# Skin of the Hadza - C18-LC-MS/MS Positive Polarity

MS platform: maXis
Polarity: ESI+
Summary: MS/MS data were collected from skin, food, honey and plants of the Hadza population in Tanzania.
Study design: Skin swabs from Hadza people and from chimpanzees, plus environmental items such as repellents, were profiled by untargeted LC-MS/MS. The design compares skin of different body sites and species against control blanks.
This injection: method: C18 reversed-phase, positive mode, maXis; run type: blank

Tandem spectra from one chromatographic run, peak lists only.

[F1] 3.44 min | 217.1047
msms <- data.frame(MZ = c(97.9883, 123.0375, 133.9637, 135.9245, 140.8452, 154.9992, 157.0530, 162.0023, 167.1082, 171.1208, 172.0923, 173.1319, 174.0854, 174.7918, 175.9608, 176.9354, 176.9618, 194.9602, 198.0527, 198.1452, 199.1510, 201.0071, 201.1255, 217.1062),
  RelativeIntensity = c(16, 16, 24, 16, 2, 12, 19, 13, 17, 16, 15, 16, 19, 18, 14, 20, 30, 21, 17, 17, 22, 22, 5, 100))

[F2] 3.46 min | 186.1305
msms <- data.frame(MZ = c(79.0211, 84.9602, 98.9572, 101.0588, 102.9705, 112.1126, 117.9809, 119.9521, 125.0305, 125.9928, 143.9606, 143.9986, 145.1049, 159.0127, 161.9777, 162.0062, 163.1148, 163.9417, 163.9673, 164.1169, 174.9998, 179.9820, 180.9810, 181.1275, 181.9505, 182.1275, 183.1324, 186.1290),
  RelativeIntensity = c(22, 26, 18, 18, 21, 15, 16, 18, 22, 20, 21, 25, 19, 21, 19, 34, 98, 14, 28, 26, 18, 22, 21, 29, 12, 67, 13, 100))

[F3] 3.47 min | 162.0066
msms <- data.frame(MZ = c(80.9433, 84.9619, 102.9725, 107.0716, 116.0003, 116.9681, 119.9630, 121.9697, 125.0817, 125.9794, 128.0520, 137.9866, 138.9970, 139.9820, 143.9582, 148.9822, 149.0649, 149.9813, 156.9810, 162.0051),
  RelativeIntensity = c(18, 21, 28, 16, 17, 23, 20, 27, 12, 19, 22, 17, 17, 100, 26, 24, 33, 22, 18, 26))

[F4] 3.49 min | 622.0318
msms <- data.frame(MZ = c(123.0071, 179.1192, 191.9622, 207.9904, 243.0427, 247.9301, 250.9131, 257.9181, 267.9471, 269.9425, 272.9890, 274.9338, 291.9492, 325.8199, 333.9628, 362.0143, 374.4474, 380.9503, 423.3165, 455.4550, 460.7785, 488.1541, 518.3139, 523.9645, 538.9564, 554.7310, 580.9474, 622.0312),
  RelativeIntensity = c(23, 19, 33, 26, 23, 22, 30, 22, 29, 23, 24, 21, 28, 22, 32, 22, 21, 23, 24, 19, 25, 21, 32, 31, 25, 24, 29, 100))

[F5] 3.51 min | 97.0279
msms <- data.frame(MZ = c(87.0043, 88.0235, 88.5167),
  RelativeIntensity = c(42, 100, 86))

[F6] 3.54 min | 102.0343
msms <- data.frame(MZ = c(79.0172, 81.9268, 84.9579, 88.0224, 88.0683, 89.0299, 90.0157, 94.0515, 97.0130, 97.0274, 99.9926, 100.0327),
  RelativeIntensity = c(47, 6, 10, 97, 3, 60, 8, 7, 21, 100, 16, 25))

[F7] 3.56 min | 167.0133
msms <- data.frame(MZ = c(84.9597, 84.9779, 88.9492, 89.8609, 91.0541, 98.9573, 124.0882, 125.0915, 125.9506, 125.9838, 126.0220, 126.0957, 139.9811, 141.9806, 143.9728, 143.9964, 144.9594, 145.0004, 149.9352, 149.9751, 151.0963, 154.9675, 162.0079, 162.0585, 162.9888, 164.0668),
  RelativeIntensity = c(80, 10, 26, 39, 24, 31, 100, 41, 30, 30, 18, 6, 18, 30, 36, 52, 22, 31, 22, 42, 18, 12, 26, 26, 38, 27))

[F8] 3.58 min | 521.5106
msms <- data.frame(MZ = c(175.9879, 246.9200, 270.9398, 281.1664, 284.0642, 326.8652, 348.8287, 371.8436, 378.9700, 391.9955, 402.6877, 416.1519, 419.2155, 425.0036, 431.9421, 445.8912, 447.3786, 451.3867, 451.5050, 454.8443, 455.0861, 457.0986, 461.1927, 462.7267, 473.8785, 489.4773, 504.0156, 507.5014),
  RelativeIntensity = c(40, 22, 38, 35, 24, 22, 41, 28, 39, 30, 43, 29, 34, 33, 22, 44, 21, 36, 33, 20, 23, 33, 18, 23, 33, 20, 19, 100))

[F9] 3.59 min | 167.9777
msms <- data.frame(MZ = c(84.9604, 94.0919, 97.9867, 102.9707, 105.9620, 108.0081, 121.0984, 125.0914, 125.9857, 126.9837, 139.9765, 140.9898, 143.9657, 143.9991, 144.9628, 144.9981, 148.0570, 149.9664, 150.9669, 151.0720, 151.0973, 155.9915, 165.9901, 167.9776),
  RelativeIntensity = c(100, 4, 33, 48, 36, 52, 39, 43, 24, 16, 13, 56, 41, 36, 42, 36, 48, 43, 26, 52, 45, 36, 40, 90))

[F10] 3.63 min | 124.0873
msms <- data.frame(MZ = c(81.0114, 82.0203, 91.0144, 100.0283, 103.0333, 106.9898, 107.0638, 109.0064, 113.0326, 124.0891),
  RelativeIntensity = c(20, 23, 19, 4, 35, 21, 22, 27, 19, 100))

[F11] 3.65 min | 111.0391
msms <- data.frame(MZ = c(79.0196, 87.0055, 88.0211, 90.0099, 91.0181, 97.0273, 97.0423, 97.1187, 98.0319, 98.9494, 99.0108, 100.0124, 100.0303, 106.0336, 108.0143, 111.0355),
  RelativeIntensity = c(38, 100, 90, 37, 37, 72, 30, 12, 41, 13, 8, 37, 34, 49, 37, 43))

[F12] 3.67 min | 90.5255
msms <- data.frame(MZ = c(74.9913, 78.9966, 79.0188, 88.0066, 88.0212),
  RelativeIntensity = c(27, 31, 36, 23, 100))

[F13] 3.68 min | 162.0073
msms <- data.frame(MZ = c(75.0223, 80.9435, 99.9150, 101.9504, 107.0536, 113.9391, 120.9737, 121.0087, 121.9720, 135.0133, 138.9832, 139.9831, 140.0307, 140.0470, 141.9854, 143.9953, 149.0723, 151.0671, 151.1013, 152.0486, 153.0234, 156.2001, 162.0065),
  RelativeIntensity = c(36, 29, 44, 12, 35, 3, 50, 35, 26, 16, 31, 100, 29, 39, 20, 27, 58, 39, 12, 34, 22, 10, 42))

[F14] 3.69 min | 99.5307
msms <- data.frame(MZ = c(77.9995, 88.0224, 89.0111, 90.8798, 96.0129, 97.0276, 97.9896, 98.0202),
  RelativeIntensity = c(27, 54, 21, 4, 31, 100, 25, 25))

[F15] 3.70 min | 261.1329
msms <- data.frame(MZ = c(114.0920, 143.9967, 144.0135, 144.9981, 162.0106, 179.0022, 181.0108, 197.8828, 198.0059, 202.0155, 203.0336, 204.0315, 213.9623, 214.9464, 220.0365, 221.0314, 221.0521, 222.0731, 234.1250, 235.0203, 236.0089, 236.9720, 238.0321, 239.9562, 241.1032, 242.0210, 248.0273, 261.1321),
  RelativeIntensity = c(33, 29, 31, 3, 28, 28, 19, 22, 21, 24, 33, 21, 28, 33, 31, 39, 22, 28, 15, 31, 38, 33, 85, 21, 31, 19, 3, 100))

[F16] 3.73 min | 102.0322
msms <- data.frame(MZ = c(79.0177, 81.9087, 84.9578, 88.0224, 90.9366, 97.0286, 100.0331),
  RelativeIntensity = c(51, 4, 22, 100, 15, 42, 77))

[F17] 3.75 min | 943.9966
msms <- data.frame(MZ = c(82.0238, 96.9248, 349.7983, 406.8875, 426.1723, 512.0186, 524.9705, 540.7901, 563.4746, 578.7593, 622.6068, 624.8262, 658.7455, 665.0780, 667.0381, 710.3010, 744.6394, 759.2667, 764.9694, 784.9603, 804.2164, 836.8130, 851.3749, 880.7634, 889.3456, 905.9408, 922.0433, 943.9962),
  RelativeIntensity = c(25, 31, 23, 20, 35, 24, 22, 20, 21, 23, 26, 24, 33, 32, 26, 19, 40, 27, 19, 22, 22, 26, 22, 32, 21, 22, 21, 100))

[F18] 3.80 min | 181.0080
msms <- data.frame(MZ = c(95.0799, 101.9483, 112.9712, 124.0146, 130.9823, 135.0871, 139.9834, 140.0304, 140.9518, 141.9636, 144.0013, 157.9967, 158.9503, 159.9746, 163.0039, 163.0445, 163.9928, 167.9682, 169.0392),
  RelativeIntensity = c(38, 49, 49, 39, 50, 36, 36, 38, 100, 56, 43, 59, 38, 68, 34, 49, 26, 46, 61))

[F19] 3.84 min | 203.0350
msms <- data.frame(MZ = c(79.0144, 87.0432, 116.0051, 116.0200, 116.9642, 126.9704, 130.0038, 130.0650, 130.0922, 130.9918, 137.9890, 143.9977, 148.0136, 151.9409, 160.9951, 162.0081, 169.0939, 179.0237, 180.0190, 186.0152, 200.0959),
  RelativeIntensity = c(4, 34, 14, 24, 41, 45, 38, 41, 9, 40, 41, 100, 33, 37, 37, 10, 46, 22, 40, 48, 57))

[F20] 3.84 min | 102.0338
msms <- data.frame(MZ = c(75.0413, 79.0182, 84.9579, 88.0238, 89.0187, 97.0280, 99.8555, 100.0284, 100.0980),
  RelativeIntensity = c(20, 57, 12, 100, 14, 63, 7, 12, 5))

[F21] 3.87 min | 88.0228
msms <- data.frame(MZ = c(86.5061, 88.0220),
  RelativeIntensity = c(100, 76))

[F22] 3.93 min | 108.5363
msms <- data.frame(MZ = c(86.0071, 87.0001, 97.0274, 98.0140, 98.0788, 106.0312),
  RelativeIntensity = c(65, 66, 59, 100, 11, 84))

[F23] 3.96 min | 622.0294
msms <- data.frame(MZ = c(204.9847, 227.9329, 245.9362, 251.0829, 288.8252, 292.9178, 303.0869, 303.9736, 337.9930, 346.1524, 381.0625, 388.9582, 397.8386, 415.9729, 459.8524, 464.8199, 475.9994, 491.4405, 495.3842, 507.0145, 521.6093, 523.9003, 530.8630, 540.0037, 558.0131, 590.7493, 619.8790, 622.0349),
  RelativeIntensity = c(52, 43, 31, 27, 26, 35, 34, 30, 32, 27, 25, 28, 32, 24, 25, 36, 34, 29, 31, 26, 26, 40, 25, 25, 38, 25, 41, 100))

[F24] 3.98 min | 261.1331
msms <- data.frame(MZ = c(131.9786, 133.9894, 141.0109, 143.9966, 152.0288, 162.0065, 164.1176, 178.7893, 203.0308, 204.0209, 215.0161, 218.1351, 221.0401, 221.0992, 222.0107, 232.8549, 234.9286, 238.9621, 244.1130, 245.1267, 259.1295, 261.1323),
  RelativeIntensity = c(25, 18, 3, 32, 43, 29, 32, 29, 22, 52, 18, 33, 35, 41, 24, 17, 9, 8, 45, 30, 36, 100))

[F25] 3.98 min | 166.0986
msms <- data.frame(MZ = c(84.9598, 124.0124, 124.0863, 125.0885, 125.9854, 126.0153, 141.9785, 142.9663, 143.9981, 144.0252, 148.0834, 151.0938, 153.9716, 154.0259, 162.0129, 166.0972),
  RelativeIntensity = c(95, 44, 99, 36, 54, 36, 34, 26, 100, 29, 25, 43, 26, 32, 26, 99))

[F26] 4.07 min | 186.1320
msms <- data.frame(MZ = c(84.9603, 98.9711, 99.0629, 114.0918, 116.9703, 125.9931, 127.0940, 128.9491, 133.9916, 139.0791, 143.9679, 143.9968, 145.0003, 145.1049, 145.1320, 146.0003, 162.9658, 163.1157, 163.1536, 164.1194, 164.9132, 165.1124, 167.1471, 167.9706, 181.1241, 182.1250, 183.1325, 186.1308),
  RelativeIntensity = c(7, 9, 8, 8, 7, 9, 17, 7, 8, 7, 7, 8, 7, 51, 9, 9, 8, 100, 8, 8, 8, 10, 8, 7, 39, 16, 8, 54))

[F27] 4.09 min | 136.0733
msms <- data.frame(MZ = c(95.0235, 115.0685, 117.0411, 124.0564, 125.1105, 130.0349, 136.0741),
  RelativeIntensity = c(18, 7, 18, 15, 9, 15, 100))

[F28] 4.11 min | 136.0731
msms <- data.frame(MZ = c(97.1145, 113.0344, 116.9960, 117.0347, 117.9376, 136.0726),
  RelativeIntensity = c(17, 21, 12, 16, 18, 100))

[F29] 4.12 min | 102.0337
msms <- data.frame(MZ = c(79.0169, 88.0216, 89.0183, 97.0282, 97.0733),
  RelativeIntensity = c(100, 94, 19, 26, 7))

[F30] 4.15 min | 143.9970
msms <- data.frame(MZ = c(84.9588, 97.0244, 99.0402, 102.0103, 102.0585, 104.0060, 120.9733, 121.9653, 122.0174, 125.9853, 126.0552, 126.9474, 142.0300, 144.0007),
  RelativeIntensity = c(86, 40, 23, 42, 37, 54, 54, 100, 78, 57, 45, 38, 64, 64))
